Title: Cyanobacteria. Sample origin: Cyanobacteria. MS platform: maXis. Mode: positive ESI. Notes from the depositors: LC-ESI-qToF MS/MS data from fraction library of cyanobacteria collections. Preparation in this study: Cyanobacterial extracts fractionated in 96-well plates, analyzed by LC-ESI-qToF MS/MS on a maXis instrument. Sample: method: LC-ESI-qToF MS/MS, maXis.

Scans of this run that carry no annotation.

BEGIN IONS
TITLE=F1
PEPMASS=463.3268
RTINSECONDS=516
398.334 100
322.157 98
324.193 89
158.081 81
147.122 80
364.324 78
425.274 75
159.113 73
177.114 70
395.277 69
445.736 69
127.030 62
161.024 62
231.100 62
460.295 62
273.253 61
349.257 61
292.154 59
447.372 59
271.207 58
217.163 56
356.078 56
401.391 56
98.997 55
353.087 55
393.207 55
461.311 55
461.441 55
END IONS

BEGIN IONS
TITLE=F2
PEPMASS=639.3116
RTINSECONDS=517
637.265 100
466.234 47
539.262 43
538.256 36
452.219 33
492.210 31
502.234 24
451.212 23
549.239 20
494.267 20
474.239 18
523.233 18
526.262 18
503.234 18
537.249 18
573.998 18
636.378 15
509.204 15
522.260 15
618.722 15
449.231 15
506.212 15
547.232 15
507.818 15
504.227 14
488.456 14
521.250 14
571.217 14
634.308 14
182.091 14
191.130 14
226.953 14
296.124 14
536.245 14
566.257 14
507.296 13
END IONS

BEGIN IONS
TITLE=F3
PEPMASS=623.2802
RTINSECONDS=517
536.243 100
519.236 90
491.207 79
537.244 62
501.227 45
502.225 36
621.278 35
492.208 34
503.195 34
477.225 33
533.251 30
577.242 27
551.262 22
548.237 20
580.270 20
487.201 20
565.231 20
621.422 20
579.251 19
619.450 19
605.234 19
463.204 18
412.953 17
524.233 17
563.238 17
520.238 17
464.223 16
288.157 16
475.240 16
297.245 15
620.553 15
365.240 14
456.218 14
466.263 14
492.248 14
293.128 14
END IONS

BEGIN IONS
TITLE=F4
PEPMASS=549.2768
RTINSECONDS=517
521.255 100
522.253 54
520.211 36
523.264 26
438.241 25
450.248 25
409.192 23
462.247 20
493.214 20
463.206 19
547.331 19
99.044 18
449.239 18
547.366 18
423.216 17
494.259 17
535.863 17
439.243 17
448.221 17
477.223 16
546.374 16
478.265 16
506.229 16
387.905 15
481.736 15
518.840 15
161.100 15
323.151 15
404.195 14
348.670 14
547.709 14
121.065 14
282.921 14
420.236 14
479.275 14
505.246 13
END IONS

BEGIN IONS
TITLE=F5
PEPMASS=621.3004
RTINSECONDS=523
547.232 100
548.236 36
559.232 21
549.241 19
531.239 16
551.263 12
532.246 12
485.234 10
515.238 10
619.436 10
550.258 9
605.275 9
503.242 8
501.213 6
535.234 6
552.273 6
606.274 6
476.222 6
460.226 6
520.208 6
562.261 5
522.234 5
516.241 5
560.231 5
475.206 5
491.210 5
477.219 5
533.249 4
446.253 4
561.240 4
407.228 4
479.239 4
491.241 4
590.249 4
578.265 4
608.740 4
END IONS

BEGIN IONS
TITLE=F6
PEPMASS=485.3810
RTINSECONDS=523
483.235 100
373.270 76
274.129 57
450.277 56
121.100 55
415.242 55
218.199 54
460.282 54
156.949 53
332.977 53
466.378 50
228.198 49
194.119 48
472.437 48
188.976 47
482.789 47
132.847 45
311.311 45
435.226 45
471.196 45
320.145 44
398.183 44
452.247 44
321.200 41
369.156 40
483.305 40
142.084 39
345.318 38
407.273 38
483.338 38
414.701 37
458.938 37
202.099 36
368.701 36
418.267 36
449.998 36
END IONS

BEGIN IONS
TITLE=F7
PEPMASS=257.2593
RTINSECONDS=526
103.073 100
163.145 73
117.090 68
201.184 64
131.107 63
237.218 60
191.169 50
173.149 46
115.073 45
151.053 45
216.157 45
225.161 44
97.097 41
220.137 41
217.902 40
138.067 40
149.025 40
207.150 40
219.215 40
235.144 40
233.061 39
88.993 38
141.984 38
167.104 38
198.143 37
199.148 37
213.183 37
46.934 37
109.098 37
228.162 37
177.121 36
113.060 35
140.945 34
145.114 34
181.157 34
247.238 34
END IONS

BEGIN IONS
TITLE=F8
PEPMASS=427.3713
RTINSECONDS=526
226.946 100
425.283 99
351.276 94
285.221 91
127.146 86
385.223 75
121.052 74
244.093 72
127.032 71
251.121 69
313.711 69
331.120 68
162.137 66
397.214 66
406.338 65
317.199 63
129.988 62
227.072 62
334.198 62
341.210 62
358.900 62
388.073 62
398.222 62
220.935 60
313.201 60
334.267 60
349.208 58
381.345 58
189.121 57
272.125 57
318.193 57
397.345 57
410.989 57
222.034 55
288.907 55
321.157 55
END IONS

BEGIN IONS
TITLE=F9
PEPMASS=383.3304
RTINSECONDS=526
295.188 100
313.206 54
99.119 37
107.084 36
225.951 36
363.325 36
239.134 35
259.112 33
276.126 33
367.178 33
332.291 32
216.784 32
322.242 32
325.236 32
360.261 32
381.296 32
381.218 31
297.210 30
349.152 30
362.319 30
320.679 30
154.000 29
202.077 29
215.190 29
314.840 28
111.117 27
331.221 27
155.106 26
162.137 26
178.161 26
342.243 26
354.225 26
161.062 25
302.130 25
381.336 23
380.317 21
END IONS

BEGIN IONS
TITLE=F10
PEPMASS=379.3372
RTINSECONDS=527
361.309 100
362.314 91
295.192 88
301.212 57
173.136 45
263.200 44
363.318 43
285.070 40
313.198 38
122.096 36
331.106 35
109.095 34
179.108 34
151.073 33
177.127 33
309.141 33
107.082 32
199.145 32
298.165 31
317.859 31
237.150 30
301.286 30
302.057 30
346.265 30
105.065 30
148.120 29
151.110 29
153.122 29
249.184 29
377.744 29
290.136 28
301.141 28
321.318 28
336.111 28
337.232 28
339.319 28
END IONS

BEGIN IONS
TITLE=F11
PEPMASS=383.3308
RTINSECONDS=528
295.199 100
313.208 56
306.174 40
275.009 36
364.270 35
322.326 35
362.322 32
253.166 31
128.102 30
339.327 30
340.112 29
367.132 29
139.030 28
166.120 28
173.027 28
290.055 28
292.130 28
315.101 27
271.256 27
306.277 27
342.200 27
351.276 27
303.173 26
352.310 26
365.361 26
367.331 26
260.242 25
296.197 25
199.148 24
266.157 23
281.099 23
283.219 23
290.137 23
381.329 23
360.251 22
381.270 21
END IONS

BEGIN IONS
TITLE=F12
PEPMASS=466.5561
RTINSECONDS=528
445.371 100
427.355 84
446.365 79
354.315 78
401.303 78
463.796 77
288.921 72
300.275 68
428.356 68
183.177 63
173.137 62
268.125 62
421.105 60
363.318 58
176.114 57
287.252 56
233.186 54
399.343 54
432.341 54
125.057 53
391.342 53
463.353 53
402.302 52
231.042 51
312.267 51
313.192 51
111.111 49
422.925 49
429.359 49
141.065 48
189.162 48
290.062 48
332.201 48
391.310 48
163.175 47
274.979 47
END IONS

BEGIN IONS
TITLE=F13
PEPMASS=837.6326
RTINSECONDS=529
763.489 100
835.569 93
520.195 85
373.314 84
246.241 80
623.189 80
288.911 79
707.642 79
326.102 77
639.300 74
821.463 74
257.258 72
346.251 72
416.231 72
701.134 72
737.326 72
180.106 70
276.139 70
485.132 70
676.729 69
833.640 69
328.858 67
681.516 67
756.614 67
763.543 67
835.308 67
398.672 66
398.930 66
566.281 66
803.243 66
126.137 64
511.318 62
153.091 61
178.090 61
431.172 61
488.100 61
END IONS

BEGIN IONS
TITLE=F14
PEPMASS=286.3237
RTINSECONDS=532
284.290 100
220.938 45
244.174 30
251.124 28
241.086 27
226.134 25
263.104 23
97.065 23
224.855 21
210.992 20
249.135 20
251.089 20
268.293 19
153.083 16
END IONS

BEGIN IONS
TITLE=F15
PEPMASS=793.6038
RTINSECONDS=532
791.362 100
288.914 38
790.432 33
534.226 28
780.937 26
765.248 25
285.181 24
789.369 24
777.481 23
429.189 23
724.400 22
225.141 22
506.150 22
709.383 21
477.172 21
574.040 21
127.025 20
250.103 20
390.165 20
556.316 20
644.457 20
750.379 20
791.002 20
335.222 19
357.709 19
467.414 19
482.320 19
535.225 19
223.963 19
279.130 19
314.748 19
439.250 19
466.546 19
595.359 19
697.880 19
696.272 18
END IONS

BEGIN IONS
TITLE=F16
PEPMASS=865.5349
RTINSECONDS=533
103.073 100
553.231 90
152.068 87
341.125 87
244.081 85
481.276 85
346.776 83
250.081 82
478.103 82
241.102 78
285.282 75
447.203 75
486.293 75
861.494 75
682.388 73
386.306 72
601.064 72
643.449 70
724.743 70
862.607 70
863.212 70
219.117 68
369.190 68
424.904 68
449.167 68
531.301 68
718.295 68
331.189 67
394.201 67
540.109 67
288.924 65
450.078 65
632.308 65
755.490 65
863.461 65
224.992 63
END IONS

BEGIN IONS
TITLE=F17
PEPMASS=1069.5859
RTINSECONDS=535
535.269 100
533.255 44
536.273 37
534.257 23
537.276 6
538.278 2
END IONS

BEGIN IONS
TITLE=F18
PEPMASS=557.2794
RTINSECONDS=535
555.237 100
136.929 81
511.354 66
554.434 65
109.062 63
225.073 61
241.167 60
366.118 60
436.332 57
243.948 54
542.425 54
538.488 52
555.316 52
388.450 51
533.723 51
513.276 49
231.178 48
510.854 48
554.994 47
206.898 45
157.079 44
419.229 44
501.095 44
541.420 44
304.262 43
542.138 43
515.315 42
538.234 42
515.259 40
540.263 40
555.352 40
142.937 39
330.907 39
361.113 39
370.205 39
520.295 39
END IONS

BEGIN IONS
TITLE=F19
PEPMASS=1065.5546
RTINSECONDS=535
535.270 100
533.254 63
534.258 30
536.272 27
537.279 6
END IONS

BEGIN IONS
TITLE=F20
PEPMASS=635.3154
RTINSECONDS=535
547.233 100
548.236 57
519.237 31
536.240 29
501.228 22
491.210 22
537.247 21
502.222 16
563.232 15
551.243 13
545.222 12
478.216 12
226.952 11
604.248 11
565.248 11
176.177 10
474.273 10
632.269 10
502.214 10
593.281 10
619.245 10
555.215 9
350.993 9
546.168 8
558.267 8
631.679 8
475.226 8
486.263 8
501.291 8
609.274 8
135.111 8
166.071 8
217.142 8
522.308 8
140.107 8
447.208 8
END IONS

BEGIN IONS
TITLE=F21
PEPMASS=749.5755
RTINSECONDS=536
447.208 100
732.416 60
156.100 54
541.309 53
319.231 52
240.244 50
442.151 50
198.133 49
379.895 49
398.128 48
716.506 45
747.379 45
746.311 44
226.949 43
121.105 42
173.072 42
385.287 42
138.105 41
248.078 41
302.093 40
381.343 40
529.680 40
737.402 40
746.589 40
256.129 39
260.133 39
255.992 38
362.918 38
521.312 38
675.125 38
109.102 36
203.086 36
303.232 36
373.229 36
461.317 36
522.604 36
END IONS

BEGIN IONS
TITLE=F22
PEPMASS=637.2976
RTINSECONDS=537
635.286 100
547.233 83
519.238 56
536.239 54
491.205 34
501.230 33
548.237 32
537.241 24
502.231 20
492.209 16
520.243 14
503.208 12
477.223 12
549.243 11
565.239 11
563.228 10
505.214 10
544.202 9
464.217 8
521.236 7
562.253 7
478.236 6
465.222 6
504.203 6
433.234 6
535.234 6
446.251 5
635.516 4
566.233 4
430.914 4
593.438 4
619.256 4
564.235 4
534.231 4
536.326 4
391.476 4
END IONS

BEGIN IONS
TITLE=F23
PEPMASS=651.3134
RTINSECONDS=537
550.256 100
551.259 54
491.243 25
563.224 19
492.243 17
552.261 16
519.236 12
549.250 11
501.226 11
502.230 11
535.228 9
520.242 8
505.259 7
545.212 7
473.255 6
564.232 6
553.269 5
550.339 5
536.236 5
533.242 5
611.311 5
475.223 4
521.211 4
490.224 4
544.224 4
552.353 4
565.235 4
520.731 4
548.242 4
592.241 4
374.761 4
446.211 4
649.371 4
147.114 4
458.235 4
503.223 4
END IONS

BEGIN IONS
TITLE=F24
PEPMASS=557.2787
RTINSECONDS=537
440.290 100
288.928 84
436.320 81
514.270 81
554.291 81
290.103 76
149.098 75
539.239 73
540.258 73
513.263 70
555.496 70
226.119 67
203.134 65
274.172 65
324.089 65
537.218 65
554.797 65
433.298 64
339.943 62
372.069 62
461.218 62
535.278 62
555.242 62
251.216 60
478.274 60
521.439 60
292.294 59
554.450 59
192.130 57
303.145 57
396.160 57
142.939 56
531.192 56
531.266 56
485.229 51
554.389 51
END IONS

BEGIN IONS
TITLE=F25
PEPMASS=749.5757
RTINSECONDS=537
132.909 100
747.528 97
738.839 95
583.473 87
186.098 86
545.150 84
118.053 82
162.018 82
747.352 82
668.403 81
138.096 79
499.123 77
258.258 73
535.267 73
313.271 71
319.270 71
425.085 71
450.835 71
303.128 69
222.189 68
419.294 68
741.227 66
299.135 65
505.247 65
375.281 63
584.397 63
640.145 63
707.403 63
728.263 63
307.157 61
406.334 61
419.351 61
479.123 61
587.200 61
732.378 61
260.216 60
END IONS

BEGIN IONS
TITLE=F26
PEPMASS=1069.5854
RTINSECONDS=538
535.270 100
536.271 35
533.254 19
534.257 8
537.274 7
END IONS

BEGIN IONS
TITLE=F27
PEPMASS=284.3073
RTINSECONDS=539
95.085 100
248.238 96
102.092 92
181.152 85
265.247 85
196.177 83
199.958 79
108.100 75
185.119 75
123.124 73
154.006 71
182.155 67
247.242 58
END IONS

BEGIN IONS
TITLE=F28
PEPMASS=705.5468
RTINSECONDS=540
166.048 100
160.089 95
115.052 93
139.120 93
231.021 93
595.267 93
229.158 91
324.107 91
643.791 89
543.227 88
468.534 84
141.106 82
467.217 82
304.189 80
309.002 79
313.274 79
501.380 79
308.288 77
408.097 77
617.156 77
641.031 77
126.054 75
567.142 75
686.455 75
702.752 75
226.053 73
326.138 73
367.167 73
498.914 73
550.413 73
189.176 71
194.929 71
537.306 71
596.195 71
545.224 70
612.625 70
END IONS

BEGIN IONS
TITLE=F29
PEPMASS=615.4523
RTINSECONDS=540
613.336 100
613.414 47
517.339 44
422.323 39
187.153 38
545.665 38
600.299 38
612.406 38
379.193 37
351.373 36
155.005 35
603.140 35
367.224 35
453.683 35
460.415 35
515.719 35
612.483 35
219.102 34
302.961 34
545.888 34
137.054 33
247.241 33
256.113 33
328.258 33
522.057 33
551.441 33
544.694 32
552.357 32
605.258 32
270.978 31
408.113 31
419.139 31
505.305 31
579.226 31
587.509 31
93.070 30
END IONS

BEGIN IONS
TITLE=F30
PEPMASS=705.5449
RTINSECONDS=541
566.886 100
641.373 90
624.509 82
362.938 81
703.227 78
702.315 77
628.460 75
164.919 74
405.191 70
595.776 70
573.754 68
685.782 68
637.634 66
663.092 66
293.294 64
686.246 64
524.356 63
702.245 63
134.060 62
497.270 62
703.432 62
663.005 60
634.256 59
645.286 59
704.045 59
224.097 58
542.452 58
614.740 58
627.801 58
375.288 56
416.080 56
462.244 56
617.269 56
695.599 55
158.962 53
501.143 53
END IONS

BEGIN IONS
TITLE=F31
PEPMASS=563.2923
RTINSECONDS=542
561.392 100
532.252 86
288.925 78
487.243 77
533.248 75
490.233 57
547.565 53
557.336 51
466.529 48
488.259 48
561.125 48
294.955 46
355.222 43
506.491 42
444.229 41
265.070 41
473.237 41
413.373 40
283.232 39
462.220 39
363.936 38
475.237 38
505.261 38
155.117 37
543.510 37
543.626 36
261.232 36
459.226 36
561.317 36
336.166 35
397.334 35
275.052 34
448.198 34
456.320 34
526.154 33
528.256 33
END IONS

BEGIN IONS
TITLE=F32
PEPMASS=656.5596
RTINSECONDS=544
653.294 100
647.294 98
654.272 91
508.238 72
534.263 71
615.424 71
157.019 60
537.249 57
653.967 57
549.401 56
271.893 55
116.055 54
266.115 54
534.298 54
177.114 53
419.209 53
443.328 53
651.754 53
206.135 51
382.911 51
153.064 50
213.122 50
333.247 49
596.575 49
654.985 49
535.264 48
571.166 48
595.817 48
175.093 46
221.161 46
299.125 46
303.156 46
331.125 46
613.286 46
108.082 45
117.087 45
END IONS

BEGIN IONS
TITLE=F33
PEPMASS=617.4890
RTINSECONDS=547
615.421 100
226.944 13
593.234 12
613.513 11
417.906 11
417.194 9
362.060 9
463.405 9
528.229 9
247.210 9
387.180 9
596.113 9
603.434 9
432.172 9
151.073 8
237.160 8
243.174 8
407.424 8
614.463 8
206.103 8
416.885 8
133.083 8
418.814 8
430.924 8
333.279 7
406.146 7
214.111 7
306.178 7
333.221 7
614.315 7
295.221 7
323.215 7
392.008 7
262.172 7
520.141 7
537.260 7
END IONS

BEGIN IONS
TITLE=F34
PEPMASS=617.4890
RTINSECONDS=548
615.426 100
288.918 22
614.441 21
462.180 20
614.397 17
615.507 16
334.133 16
191.083 16
263.177 16
247.191 16
495.568 15
614.533 15
524.703 15
568.769 15
614.243 15
483.283 15
139.115 14
259.084 14
507.517 14
608.927 14
240.003 14
323.724 14
592.900 14
463.338 14
322.061 13
295.111 13
329.186 13
337.109 13
553.335 13
604.745 13
101.019 13
226.954 13
332.288 13
411.199 13
595.758 13
597.469 13
END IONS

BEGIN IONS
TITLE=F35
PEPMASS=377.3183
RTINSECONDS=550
375.249 100
375.124 70
226.950 61
375.314 43
158.963 35
243.940 30
357.247 30
107.965 24
361.311 24
359.308 23
363.322 21
315.710 21
125.134 21
335.269 20
320.865 19
262.898 19
295.193 19
314.660 19
374.376 19
149.026 18
125.097 17
286.046 17
337.915 17
339.173 17
157.061 17
324.193 17
341.173 17
375.163 17
260.889 16
295.703 16
362.703 16
170.104 16
205.201 16
213.050 16
336.736 16
340.215 16
END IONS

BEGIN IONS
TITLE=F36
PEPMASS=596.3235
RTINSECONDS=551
594.362 100
594.322 94
596.326 81
594.488 59
142.937 53
557.303 52
430.155 41
525.289 39
319.089 39
445.686 38
593.298 38
415.259 37
515.393 37
594.273 37
203.051 36
235.175 34
591.767 34
327.927 33
409.103 32
559.391 32
569.548 32
588.300 32
211.093 32
283.259 32
395.364 32
577.455 32
572.630 31
522.176 31
534.275 31
559.304 31
594.153 31
337.267 30
462.249 30
463.276 30
524.243 30
314.314 29
END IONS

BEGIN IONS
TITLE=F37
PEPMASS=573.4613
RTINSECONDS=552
477.216 100
526.345 70
564.283 70
468.444 69
510.732 69
564.795 69
374.083 65
167.088 62
571.920 62
487.255 61
265.913 59
506.222 59
549.237 59
554.089 59
257.124 58
396.354 58
430.118 58
456.447 58
215.056 56
226.946 56
335.244 56
161.133 55
305.301 55
421.722 55
487.479 55
300.134 54
338.231 54
236.100 51
268.158 51
553.475 51
407.181 49
484.342 49
END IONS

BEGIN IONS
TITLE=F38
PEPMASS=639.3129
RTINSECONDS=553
552.272 100
466.229 95
503.238 90
580.257 85
465.228 71
535.269 71
637.266 67
536.270 64
553.273 64
579.259 59
476.236 58
551.262 56
622.273 54
502.249 52
292.304 51
450.270 50
451.209 50
492.252 46
508.274 43
452.213 42
525.233 42
407.230 41
621.261 41
271.141 41
492.208 41
545.800 41
561.253 40
467.251 39
637.313 39
436.219 37
626.616 37
225.151 36
493.219 36
554.282 36
637.456 36
421.241 35
END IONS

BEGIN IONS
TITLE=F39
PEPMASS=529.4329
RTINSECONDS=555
527.270 100
165.098 81
526.442 81
129.030 79
207.136 75
210.051 75
461.270 75
477.434 75
496.344 73
276.196 72
279.071 70
299.886 70
377.235 70
477.247 70
511.201 69
109.100 64
152.149 64
346.284 64
509.268 64
462.763 63
111.119 61
449.978 61
482.169 61
501.153 61
130.065 60
526.218 60
465.241 58
477.947 58
274.208 55
336.861 55
359.961 55
467.407 55
232.081 54
235.972 54
395.309 54
END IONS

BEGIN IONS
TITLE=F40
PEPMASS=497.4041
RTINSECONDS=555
494.561 100
495.565 72
495.328 11
438.241 9
226.950 8
494.421 8
388.454 8
449.682 8
495.475 8
201.133 8
294.935 7
242.284 7
303.180 7
278.071 7
495.831 7
458.964 6
337.376 6
346.870 6
366.336 6
430.907 6
495.431 6
315.162 6
312.750 6
462.365 6
401.208 6
124.117 5
118.120 5
225.106 5
392.288 5
209.120 5
461.372 5
476.213 5
335.937 5
425.902 5
434.331 5
443.714 5
END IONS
